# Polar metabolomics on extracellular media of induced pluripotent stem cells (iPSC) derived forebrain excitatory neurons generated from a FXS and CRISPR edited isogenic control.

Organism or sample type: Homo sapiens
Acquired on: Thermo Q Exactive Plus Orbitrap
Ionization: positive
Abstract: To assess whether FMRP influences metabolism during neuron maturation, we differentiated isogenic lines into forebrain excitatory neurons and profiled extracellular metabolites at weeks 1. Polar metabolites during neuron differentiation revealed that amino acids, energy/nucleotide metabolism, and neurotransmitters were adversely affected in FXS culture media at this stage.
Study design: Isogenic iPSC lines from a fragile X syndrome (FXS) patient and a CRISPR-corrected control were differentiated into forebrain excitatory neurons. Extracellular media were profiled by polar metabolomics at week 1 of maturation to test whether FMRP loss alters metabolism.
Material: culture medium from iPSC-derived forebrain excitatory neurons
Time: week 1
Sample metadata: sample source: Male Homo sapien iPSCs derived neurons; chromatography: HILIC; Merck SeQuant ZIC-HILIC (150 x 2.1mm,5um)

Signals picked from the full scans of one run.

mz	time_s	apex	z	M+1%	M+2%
119.049	418	8.6e5	-	-	-
116.054	418	7.9e5	-	-	-
116.087	418	6.5e5	-	-	-
147.044	418	6.1e5	-	-	-
116.090	418	4.6e5	-	-	-
70.066	420	4.7e7	-	-	-
240.095	420	1.5e7	1	10	1
123.044	420	1.1e6	-	-	-
451.183	420	6.9e5	-	-	-
218.113	421	1.6e7	1	9	-
86.097	421	1.9e6	1	7	-
147.076	421	1.0e6	-	-	-
457.201	421	5.6e5	1	23	-
201.087	422	1.2e6	1	10	-
130.050	422	8.1e5	-	-	-
71.069	424	1.6e6	-	-	-
74.097	427	4.5e6	-	-	-
86.097	427	2.2e6	-	-	-
104.071	427	1.1e6	-	-	-
118.086	428	1.8e7	-	-	-
122.081	430	4.2e6	1	4	6
72.081	431	2.2e6	-	-	-
130.159	431	1.0e6	-	-	-
104.071	432	1.1e6	1	8	-
162.120	432	6.9e5	-	-	-
117.074	434	2.8e6	-	-	-
162.112	435	1.1e8	1	7	1
123.041	435	1.0e6	1	15	13
128.954	435	4.7e5	-	-	-
74.097	437	4.4e6	-	-	-
70.066	438	2.2e6	-	-	-
139.018	438	6.1e5	-	-	-
122.081	440	1.4e6	-	-	-
166.053	441	7.6e5	1	7	4
88.076	443	3.0e6	-	-	-
131.118	443	1.4e6	-	-	-
136.062	443	1.3e6	-	-	-
74.097	444	4.8e6	-	-	-
98.072	444	5.3e5	-	-	-
136.062	450	1.5e6	1	8	-
72.081	451	1.5e6	-	-	-
168.077	453	1.1e7	1	7	1
297.111	453	7.0e5	1	13	-
189.123	453	5.8e5	1	10	-
115.087	453	5.0e5	-	-	-
294.118	454	1.4e7	1	13	2
74.097	454	4.7e6	-	-	-
174.076	454	1.4e6	1	9	-
380.166	454	1.0e6	1	16	-
86.097	456	1.8e6	-	-	-
128.071	456	8.6e5	-	-	-
276.108	456	8.3e5	1	12	-
264.108	459	1.1e6	-	-	-
90.092	461	9.3e5	-	-	-
162.076	461	4.9e5	1	8	-
282.118	463	1.4e7	1	11	2
252.108	463	1.6e6	1	11	-
72.081	463	1.2e6	-	-	-
381.129	463	5.0e5	1	26	-
88.076	466	2.8e6	-	-	-
74.061	466	2.7e6	-	-	-
205.068	466	2.0e6	1	8	-
274.090	467	6.6e5	1	12	-
304.100	469	4.3e6	1	12	2
74.061	470	1.5e7	-	-	-
102.055	470	1.3e7	-	-	-
74.097	470	4.6e6	-	-	-
88.076	470	2.7e6	-	-	-
110.072	472	1.3e6	-	-	-
97.076	472	4.6e5	-	-	-
146.081	473	8.1e5	1	8	-
212.095	474	2.9e7	1	7	4
203.053	474	9.1e5	1	7	-
106.087	474	7.8e5	-	-	-
120.066	476	1.1e8	1	5	1
74.061	476	2.9e7	1	4	-
102.055	476	2.9e7	1	4	-
194.085	476	1.1e6	-	-	-
84.045	476	1.0e6	-	-	-
131.118	476	9.9e5	-	-	-
261.088	476	5.2e5	-	-	-
125.071	476	5.0e5	-	-	-
72.081	477	1.1e6	-	-	-
70.066	479	5.3e5	-	-	-
132.077	480	1.2e6	-	-	-
297.111	480	1.0e6	1	13	-
164.029	480	7.7e5	1	8	-
114.055	480	6.5e5	1	7	-
234.077	482	1.3e7	1	8	1
88.076	482	2.8e6	-	-	-
250.051	482	1.9e6	-	-	-
106.087	482	1.0e6	1	6	-
140.068	482	7.9e5	-	-	-
292.103	482	7.3e5	1	14	-
121.069	483	2.0e6	-	-	-
318.129	483	7.6e5	-	-	-
132.066	484	3.4e7	1	0	1
86.061	484	4.0e6	1	5	-
133.069	484	2.0e6	1	10	-
86.097	484	1.6e6	-	-	-
116.071	486	4.8e6	-	-	-
258.110	486	1.3e6	1	9	-
236.073	486	5.7e5	-	-	-
132.077	487	4.0e6	1	4	-
131.118	487	1.1e6	-	-	-
280.092	487	8.3e5	1	8	-
166.086	487	7.0e5	-	-	-
90.055	489	7.0e6	1	4	-
88.076	489	2.9e6	-	-	-
111.075	489	9.2e5	-	-	-
389.047	490	4.8e5	-	-	-
111.056	492	1.4e6	-	-	-
178.059	493	6.1e6	1	7	-
309.129	493	1.2e6	1	11	-
104.107	493	8.6e5	-	-	-
84.045	495	5.2e6	-	-	-
111.075	495	9.2e5	-	-	-
74.097	496	5.3e6	-	-	-
111.056	496	2.3e6	-	-	-
126.055	496	6.0e5	1	12	-
139.018	496	5.7e5	-	-	-
169.058	497	4.6e6	1	6	-
157.080	497	3.7e6	1	9	-
86.097	497	1.4e6	-	-	-
151.048	497	8.6e5	1	9	-
191.040	497	6.3e5	-	-	-
93.045	497	6.2e5	-	-	-
131.118	499	1.8e6	1	7	-
111.055	499	1.7e6	-	-	-
159.149	499	1.3e6	1	8	-
111.075	499	8.9e5	-	-	-
152.032	499	5.3e5	-	-	-
84.045	500	1.3e7	1	5	-
101.071	500	1.2e6	1	5	-
147.076	502	5.6e7	1	0	1
130.050	502	5.5e7	1	6	1
148.080	502	3.3e6	1	2	-
171.076	502	1.5e6	1	8	-
148.073	502	4.8e5	-	-	-
84.045	503	1.1e7	1	5	-
113.108	503	6.0e5	1	9	-
290.084	503	4.8e5	-	-	-
74.097	506	5.0e6	-	-	-
88.076	506	3.1e6	-	-	-
111.056	506	2.2e6	1	7	-
84.045	508	8.0e6	-	-	-
576.193	508	1.2e6	1	22	8
268.102	508	1.1e6	1	11	-
133.061	508	1.0e6	-	-	-
129.066	508	6.2e5	1	10	-
365.105	509	3.5e6	1	16	4
131.053	509	1.7e6	-	-	-
104.107	512	7.3e5	-	-	-
86.097	513	1.3e6	-	-	-
130.159	516	1.0e6	-	-	-
74.097	521	5.3e6	-	-	-
95.061	521	1.2e6	-	-	-
104.071	521	7.0e5	-	-	-
113.108	521	6.5e5	-	-	-
93.045	523	7.3e5	1	8	-
156.070	523	5.4e5	-	-	-
110.072	525	2.1e7	1	5	-
83.061	525	1.7e6	-	-	-
162.097	525	8.1e5	-	-	-
111.056	526	1.4e6	-	-	-
95.061	526	1.2e6	-	-	-
88.040	526	7.3e5	-	-	-
156.077	528	6.5e7	1	7	-
106.050	528	5.5e6	1	3	1
116.071	528	2.2e6	-	-	-
130.050	528	9.3e5	-	-	-
131.118	528	8.0e5	-	-	-
157.074	528	7.3e5	-	-	-
445.165	528	6.4e5	1	17	11
83.061	529	1.7e6	-	-	-
130.159	529	1.0e6	-	-	-
112.087	529	7.3e5	1	8	-
150.014	529	6.3e5	-	-	-
153.077	529	4.6e5	-	-	-
156.071	532	4.7e5	-	-	-
74.097	535	5.5e6	-	-	-
119.090	535	7.4e5	-	-	-
139.018	535	6.0e5	-	-	-
72.081	536	7.3e5	-	-	-
113.108	538	6.7e5	-	-	-
184.073	541	6.3e5	1	8	-
74.097	542	5.5e6	-	-	-
139.018	545	6.7e5	-	-	-
90.092	547	8.8e5	-	-	-
88.076	548	2.9e6	-	-	-
104.071	548	5.1e5	-	-	-
296.098	550	5.0e5	1	12	-
119.090	555	7.0e5	-	-	-
113.108	555	6.8e5	-	-	-
131.118	555	6.1e5	-	-	-
72.081	558	7.1e5	-	-	-
113.108	560	7.1e5	-	-	-
72.081	564	6.8e5	-	-	-
116.071	566	1.8e6	-	-	-
241.031	569	6.0e5	1	8	10
